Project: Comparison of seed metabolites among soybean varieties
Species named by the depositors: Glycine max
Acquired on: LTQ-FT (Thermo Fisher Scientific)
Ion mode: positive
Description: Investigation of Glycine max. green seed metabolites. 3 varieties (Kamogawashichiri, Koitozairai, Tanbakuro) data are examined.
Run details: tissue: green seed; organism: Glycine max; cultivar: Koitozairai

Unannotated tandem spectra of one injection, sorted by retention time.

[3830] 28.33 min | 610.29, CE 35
mz = [195.13, 365.23, 368.35, 396.46, 397.25, 398.26, 436.21, 448.23, 449.31, 577.37];
ab = [16, 12, 10, 9, 92, 26, 13, 100, 22, 22];

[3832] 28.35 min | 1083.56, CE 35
mz = [419.40, 437.36, 581.16, 595.51, 599.39, 739.20, 745.01, 757.28, 775.05, 937.22];
ab = [40, 86, 80, 49, 21, 55, 19, 20, 18, 100];

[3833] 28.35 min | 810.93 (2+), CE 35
mz = [665.90, 680.06, 681.09, 722.64, 736.36, 736.96, 737.58, 788.20, 1164.61, 1221.61];
ab = [19, 100, 23, 29, 100, 78, 43, 32, 29, 18];

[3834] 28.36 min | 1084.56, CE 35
mz = [437.33, 455.25, 581.33, 595.18, 599.16, 739.17, 756.94, 775.14, 937.11, 938.19];
ab = [47, 24, 51, 45, 32, 66, 31, 31, 100, 33];

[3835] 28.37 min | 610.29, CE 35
mz = [195.12, 365.24, 368.34, 397.24, 398.36, 436.21, 448.26, 449.35, 577.35, 578.41];
ab = [14, 13, 9, 100, 23, 12, 96, 22, 25, 10];

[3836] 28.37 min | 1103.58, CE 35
mz = [485.38, 486.33, 647.42, 665.35, 666.31, 892.43, 1043.44, 1044.43, 1083.73, 1084.69];
ab = [12, 12, 22, 100, 36, 13, 29, 21, 18, 13];

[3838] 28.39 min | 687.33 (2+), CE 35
mz = [427.14, 436.15, 524.01, 565.44, 583.21, 614.11, 870.99, 889.17, 939.23, 1064.98];
ab = [22, 49, 71, 20, 20, 100, 20, 83, 40, 52];

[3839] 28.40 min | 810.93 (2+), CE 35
mz = [666.17, 680.12, 681.08, 722.72, 736.67, 737.58, 788.17, 1065.64, 1164.59, 1165.57];
ab = [19, 61, 16, 21, 100, 25, 15, 11, 18, 12];

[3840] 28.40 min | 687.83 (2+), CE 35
mz = [436.20, 524.08, 565.27, 583.16, 614.15, 871.11, 889.26, 890.25, 939.18, 1065.29];
ab = [28, 42, 11, 10, 100, 12, 38, 14, 27, 22];

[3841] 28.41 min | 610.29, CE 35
mz = [195.07, 236.28, 365.20, 368.25, 397.19, 398.28, 436.14, 448.26, 449.28, 577.41];
ab = [11, 9, 13, 7, 100, 24, 13, 82, 19, 19];

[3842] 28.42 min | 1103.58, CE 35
mz = [485.24, 607.39, 647.35, 665.39, 666.36, 892.48, 1043.51, 1044.58, 1083.60, 1084.62];
ab = [14, 16, 25, 100, 37, 13, 38, 20, 20, 20];

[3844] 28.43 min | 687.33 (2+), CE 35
mz = [427.02, 436.21, 524.03, 565.52, 614.11, 871.13, 889.15, 939.09, 1064.66, 1065.27];
ab = [21, 49, 47, 29, 100, 22, 65, 52, 23, 32];

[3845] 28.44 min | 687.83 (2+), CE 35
mz = [427.18, 436.24, 524.03, 565.27, 583.25, 614.23, 871.25, 889.27, 939.11, 1065.25];
ab = [12, 28, 36, 17, 12, 100, 13, 40, 23, 24];

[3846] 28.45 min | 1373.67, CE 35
mz = [415.04, 421.33, 432.80, 439.41, 870.93, 889.09, 1047.18, 1065.06, 1226.65, 1227.28];
ab = [47, 27, 19, 18, 44, 100, 21, 85, 36, 28];

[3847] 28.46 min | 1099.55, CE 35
mz = [437.40, 455.29, 581.12, 613.27, 649.12, 738.86, 756.44, 757.16, 775.11, 937.20];
ab = [43, 57, 60, 100, 13, 33, 16, 25, 12, 32];

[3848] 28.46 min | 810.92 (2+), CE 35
mz = [665.85, 666.56, 680.08, 681.02, 722.67, 736.46, 737.17, 788.17, 1164.65, 1165.56];
ab = [16, 17, 94, 20, 23, 100, 87, 31, 32, 16];

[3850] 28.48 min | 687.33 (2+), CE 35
mz = [427.17, 436.08, 523.92, 565.32, 614.08, 871.10, 889.05, 939.12, 1065.19, 1085.28];
ab = [19, 43, 33, 24, 100, 20, 57, 34, 43, 15];

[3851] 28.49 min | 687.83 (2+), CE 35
mz = [427.13, 436.22, 524.08, 565.24, 614.08, 614.71, 889.09, 890.14, 939.12, 1065.08];
ab = [18, 39, 45, 16, 100, 21, 43, 17, 25, 43];

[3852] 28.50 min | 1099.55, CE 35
mz = [437.28, 455.29, 581.07, 595.30, 599.18, 613.34, 739.23, 756.98, 775.05, 937.02];
ab = [41, 100, 38, 21, 20, 99, 20, 32, 16, 54];

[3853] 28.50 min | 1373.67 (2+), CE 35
mz = [415.11, 421.42, 853.10, 871.23, 889.10, 1047.16, 1065.00, 1210.93, 1226.28, 1227.16];
ab = [11, 11, 18, 17, 100, 31, 61, 30, 12, 46];

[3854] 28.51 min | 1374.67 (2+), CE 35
mz = [439.15, 597.47, 871.05, 872.19, 889.18, 890.10, 1035.28, 1065.19, 1226.95, 1227.60];
ab = [12, 21, 37, 12, 100, 22, 17, 58, 48, 15];

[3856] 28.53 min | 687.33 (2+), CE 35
mz = [427.13, 436.23, 523.95, 583.34, 614.04, 871.05, 889.17, 939.07, 1065.07, 1084.97];
ab = [22, 44, 21, 21, 100, 25, 56, 48, 51, 21];

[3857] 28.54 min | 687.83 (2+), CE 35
mz = [436.25, 524.09, 565.31, 614.20, 871.29, 889.30, 939.17, 1065.12, 1066.15, 1085.07];
ab = [30, 44, 22, 100, 14, 29, 23, 36, 14, 15];

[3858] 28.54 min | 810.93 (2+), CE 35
mz = [666.23, 679.87, 680.57, 722.66, 736.62, 737.65, 788.15, 1164.62, 1165.65, 1221.72];
ab = [19, 38, 38, 12, 100, 18, 18, 18, 10, 12];

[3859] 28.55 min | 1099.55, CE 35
mz = [397.48, 437.60, 455.53, 581.10, 595.33, 599.14, 613.43, 739.27, 810.49, 937.22];
ab = [16, 25, 69, 39, 19, 17, 100, 15, 18, 16];

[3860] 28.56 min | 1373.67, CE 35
mz = [579.32, 615.32, 617.62, 751.10, 870.58, 889.12, 1047.30, 1065.17, 1227.21, 1311.58];
ab = [33, 21, 23, 23, 26, 100, 19, 65, 38, 29];

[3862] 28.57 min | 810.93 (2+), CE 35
mz = [665.91, 666.62, 680.14, 722.69, 736.44, 737.13, 788.12, 1065.54, 1164.60, 1165.59];
ab = [15, 15, 95, 25, 100, 70, 20, 13, 28, 18];

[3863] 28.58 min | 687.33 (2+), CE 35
mz = [427.20, 436.15, 523.98, 565.28, 614.09, 872.62, 889.19, 890.09, 939.21, 1085.03];
ab = [25, 35, 68, 43, 100, 20, 52, 26, 70, 38];

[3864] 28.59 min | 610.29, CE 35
mz = [195.05, 236.20, 365.28, 368.26, 397.19, 398.28, 436.17, 448.22, 449.25, 577.33];
ab = [14, 8, 13, 8, 100, 24, 11, 89, 22, 21];

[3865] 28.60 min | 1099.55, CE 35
mz = [455.45, 473.15, 581.09, 595.32, 613.27, 649.41, 810.71, 937.14, 981.57, 1062.35];
ab = [92, 26, 52, 52, 76, 66, 100, 41, 20, 28];

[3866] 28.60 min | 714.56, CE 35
mz = [534.42, 573.46, 574.39, 695.79, 696.46, 697.34];
ab = [17, 13, 4, 8, 100, 6];

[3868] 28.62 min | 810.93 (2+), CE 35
mz = [666.12, 680.14, 681.08, 722.57, 736.63, 737.57, 788.50, 1164.60, 1165.61, 1221.66];
ab = [18, 68, 10, 15, 100, 21, 9, 21, 10, 9];

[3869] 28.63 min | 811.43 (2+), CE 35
mz = [666.23, 679.86, 680.58, 722.58, 736.63, 737.60, 788.21, 1065.48, 1164.64, 1165.59];
ab = [14, 32, 32, 14, 100, 19, 17, 8, 19, 11];

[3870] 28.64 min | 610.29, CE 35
mz = [195.23, 236.11, 365.29, 368.25, 397.33, 398.31, 436.20, 448.27, 449.31, 577.29];
ab = [16, 9, 15, 11, 96, 26, 14, 100, 25, 26];

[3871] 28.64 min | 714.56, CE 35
mz = [534.56, 573.47, 574.49, 696.37, 697.49];
ab = [15, 12, 4, 100, 6];

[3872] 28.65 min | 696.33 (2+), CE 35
mz = [229.31, 472.32, 516.66, 518.20, 524.10, 607.67, 652.44, 676.96, 793.03, 869.72];
ab = [46, 32, 96, 42, 61, 38, 100, 36, 72, 96];

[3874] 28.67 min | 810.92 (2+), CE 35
mz = [666.09, 680.10, 681.03, 722.42, 723.17, 736.65, 737.61, 788.59, 1164.61, 1165.55];
ab = [15, 49, 14, 10, 10, 100, 19, 11, 17, 13];

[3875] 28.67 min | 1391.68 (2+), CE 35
mz = [553.07, 615.32, 1113.13, 1243.06, 1324.79, 1634.05];
ab = [20, 8, 11, 19, 50, 100];

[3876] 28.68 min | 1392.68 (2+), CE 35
mz = [439.44, 614.91, 615.99, 1094.57, 1302.73, 1316.01, 1317.69, 1318.39, 1324.81, 1325.67];
ab = [15, 19, 11, 32, 20, 41, 42, 11, 100, 21];

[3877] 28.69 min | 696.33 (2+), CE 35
mz = [262.47, 489.34, 516.49, 518.64, 523.63, 645.99, 660.57, 863.88, 918.70, 1061.17];
ab = [100, 19, 65, 28, 19, 45, 31, 17, 27, 33];

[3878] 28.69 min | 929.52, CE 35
mz = [421.42, 439.32, 457.40, 474.85, 614.92, 615.58, 621.23, 632.76, 633.40, 783.04];
ab = [45, 54, 100, 34, 31, 45, 31, 43, 25, 18];

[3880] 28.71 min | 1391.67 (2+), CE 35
mz = [391.27, 615.24, 821.65, 1243.28, 1248.20, 1324.04, 1982.53];
ab = [37, 57, 100, 56, 27, 86, 38];

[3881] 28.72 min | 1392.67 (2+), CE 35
mz = [457.33, 615.26, 1237.37, 1252.17, 1253.68, 1302.80, 1316.94, 1324.21, 1325.01, 1634.10];
ab = [40, 50, 34, 56, 33, 30, 34, 53, 100, 54];

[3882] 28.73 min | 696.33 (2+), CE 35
mz = [208.47, 262.42, 272.24, 507.28, 516.66, 518.12, 518.77, 598.92, 619.68, 1049.89];
ab = [17, 100, 17, 25, 72, 28, 29, 33, 45, 18];

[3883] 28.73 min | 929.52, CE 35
mz = [267.52, 421.53, 439.36, 457.30, 597.31, 615.26, 621.25, 633.17, 783.01, 796.96];
ab = [14, 22, 49, 100, 19, 91, 31, 71, 22, 19];

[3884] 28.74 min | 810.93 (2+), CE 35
mz = [666.23, 680.13, 681.11, 722.65, 736.39, 737.07, 788.25, 793.19, 1164.62, 1165.69];
ab = [35, 87, 16, 25, 100, 94, 30, 14, 28, 21];

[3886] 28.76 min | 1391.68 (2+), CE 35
mz = [579.58, 609.14, 776.56, 1245.09, 1303.73, 1315.54, 1326.62, 1629.97, 1634.63];
ab = [14, 65, 28, 23, 28, 6, 13, 100, 76];

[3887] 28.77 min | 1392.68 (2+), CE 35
mz = [457.88, 579.64, 608.90, 615.35, 1240.29, 1302.22, 1315.76, 1324.60, 1325.62, 1625.64];
ab = [40, 38, 38, 52, 62, 41, 74, 100, 74, 40];

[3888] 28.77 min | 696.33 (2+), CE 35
mz = [262.43, 310.22, 493.25, 516.47, 597.51, 637.48, 658.33, 659.53, 677.41, 678.32];
ab = [80, 13, 12, 100, 15, 24, 12, 21, 28, 16];

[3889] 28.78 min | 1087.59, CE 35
mz = [365.38, 405.47, 423.40, 511.34, 581.39, 599.24, 669.14, 760.89, 940.59, 941.22];
ab = [10, 21, 75, 14, 100, 32, 12, 17, 14, 56];

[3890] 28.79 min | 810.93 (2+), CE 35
mz = [666.19, 680.10, 680.93, 722.64, 736.35, 737.20, 788.23, 1065.55, 1164.58, 1165.60];
ab = [26, 91, 18, 28, 87, 100, 27, 15, 34, 21];

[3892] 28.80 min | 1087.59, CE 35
mz = [365.45, 405.46, 423.44, 441.38, 511.39, 581.42, 599.33, 669.28, 760.73, 941.04];
ab = [11, 22, 87, 9, 14, 100, 35, 12, 18, 83];

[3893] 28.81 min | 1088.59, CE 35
mz = [405.44, 423.37, 424.46, 511.32, 581.32, 582.42, 599.15, 760.85, 941.10, 942.24];
ab = [25, 83, 13, 15, 100, 19, 36, 18, 95, 21];

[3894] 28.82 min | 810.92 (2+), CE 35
mz = [665.86, 666.59, 680.09, 681.17, 722.66, 736.65, 737.56, 788.10, 1164.55, 1165.51];
ab = [11, 12, 67, 10, 15, 100, 21, 18, 20, 12];

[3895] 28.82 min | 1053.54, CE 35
mz = [419.50, 436.92, 455.31, 581.14, 595.39, 630.95, 739.29, 745.00, 920.80, 970.06];
ab = [46, 68, 63, 100, 55, 34, 34, 46, 49, 66];

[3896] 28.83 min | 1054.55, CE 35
mz = [419.48, 437.45, 455.17, 581.21, 595.14, 599.15, 631.26, 739.15, 756.95, 775.27];
ab = [34, 94, 56, 76, 100, 53, 40, 97, 37, 54];

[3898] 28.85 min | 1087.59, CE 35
mz = [365.32, 405.34, 423.38, 581.35, 587.09, 599.17, 669.30, 760.53, 939.22, 941.15];
ab = [7, 24, 80, 97, 7, 47, 15, 11, 9, 100];

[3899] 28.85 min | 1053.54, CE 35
mz = [419.40, 436.86, 437.48, 455.26, 595.15, 599.08, 631.26, 739.08, 757.02, 903.33];
ab = [69, 65, 63, 89, 57, 88, 42, 100, 56, 41];

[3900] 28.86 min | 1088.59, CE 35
mz = [405.48, 423.35, 424.46, 581.34, 582.40, 599.30, 669.35, 760.83, 941.13, 942.15];
ab = [19, 66, 13, 95, 20, 31, 14, 16, 100, 19];

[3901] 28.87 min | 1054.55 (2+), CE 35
mz = [437.35, 455.28, 580.99, 595.31, 599.08, 631.41, 739.32, 745.12, 757.02, 774.91];
ab = [99, 71, 46, 73, 53, 33, 100, 40, 86, 44];
